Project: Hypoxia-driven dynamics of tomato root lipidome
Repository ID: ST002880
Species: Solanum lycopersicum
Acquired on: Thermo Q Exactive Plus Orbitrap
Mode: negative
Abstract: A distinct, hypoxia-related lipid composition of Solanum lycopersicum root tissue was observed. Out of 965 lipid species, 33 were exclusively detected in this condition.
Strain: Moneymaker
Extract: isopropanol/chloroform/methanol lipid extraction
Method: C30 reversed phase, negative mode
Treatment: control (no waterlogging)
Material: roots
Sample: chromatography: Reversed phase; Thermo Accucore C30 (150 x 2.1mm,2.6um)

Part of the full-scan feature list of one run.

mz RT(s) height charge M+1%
117.918 1231 2.8e5 - -
258.901 1231 2.6e5 - -
220.877 1231 2.4e5 - -
101.932 1231 2.1e5 - -
216.879 1231 2.1e5 - -
218.877 1231 1.3e5 - -
190.887 1231 1.1e5 - -
900.670 1231 8.7e4 - -
118.935 1231 8.2e4 - -
160.892 1231 8.1e4 - -
294.950 1231 7.2e4 - -
187.888 1231 7.0e4 - -
188.887 1231 6.9e4 - -
156.894 1231 6.6e4 - -
336.856 1231 6.5e4 - -
127.039 1231 6.0e4 - -
303.898 1231 5.7e4 - -
227.981 1231 5.6e4 - -
186.887 1231 5.4e4 - -
118.923 1232 3.2e5 - -
224.880 1232 1.6e5 - -
162.892 1232 1.1e5 - -
197.962 1232 8.4e4 - -
222.878 1232 3.5e5 - -
142.928 1232 3.4e5 - -
219.878 1232 2.5e5 - -
248.960 1232 2.3e5 1 6
160.917 1232 1.8e5 - -
902.695 1232 9.4e4 1 68
210.916 1232 8.2e4 - -
112.980 1233 2.0e5 - -
103.039 1233 1.2e5 - -
117.924 1233 6.9e4 - -
257.908 1235 7.2e4 - -
114.933 1235 2.1e5 - -
912.670 1236 2.2e5 1 68
112.980 1236 2.0e5 - -
112.945 1236 1.9e5 - -
131.914 1236 1.6e5 - -
100.924 1237 1.7e5 - -
884.639 1237 6.4e4 1 59
158.990 1237 1.1e5 - -
113.024 1240 1.6e5 - -
112.980 1240 2.0e5 - -
101.923 1240 6.6e4 - -
149.936 1243 3.3e5 - -
680.617 1243 1.1e5 - -
743.616 1243 8.5e4 1 49
112.945 1244 1.9e5 - -
113.023 1247 2.1e5 - -
112.980 1248 1.9e5 - -
158.990 1249 9.9e4 - -
900.670 1250 4.3e5 1 55
113.925 1251 1.8e5 - -
113.023 1252 1.7e5 - -
113.987 1252 4.5e5 - -
113.024 1253 1.5e5 - -
112.946 1253 1.2e5 - -
884.685 1253 1.2e5 1 56
113.022 1254 1.4e5 - -
112.980 1254 1.4e5 - -
158.990 1254 8.8e4 - -
146.922 1254 1.1e5 - -
843.635 1258 1.3e5 - -
103.039 1258 1.2e5 - -
844.639 1258 6.7e4 - -
113.987 1259 4.4e5 - -
112.980 1259 1.5e5 - -
116.920 1260 2.9e5 - -
855.635 1261 2.0e5 1 53
812.617 1261 3.0e5 1 55
113.023 1261 1.7e5 - -
698.631 1263 8.9e4 1 57
112.980 1264 1.7e5 - -
766.618 1265 6.4e4 1 49
113.024 1265 1.0e5 - -
112.946 1266 1.8e5 - -
158.990 1266 8.8e4 - -
112.980 1267 1.8e5 - -
136.890 1267 5.9e4 - -
113.022 1268 1.7e5 - -
134.893 1268 1.7e5 - -
112.945 1268 1.7e5 - -
113.925 1268 2.3e5 - -
138.018 1268 1.5e5 1 8
143.070 1268 5.9e4 - -
113.024 1269 1.8e5 - -
114.988 1269 1.4e5 - -
103.039 1269 1.3e5 - -
112.945 1270 1.9e5 - -
216.879 1270 1.6e5 - -
257.908 1270 7.0e4 - -
827.627 1270 5.5e4 - -
134.893 1270 1.8e5 - -
778.618 1270 1.5e5 1 45
710.631 1270 1.5e5 1 53
294.950 1270 7.9e4 - -
190.887 1270 7.7e4 - -
290.866 1270 6.9e4 - -
210.916 1271 7.6e4 - -
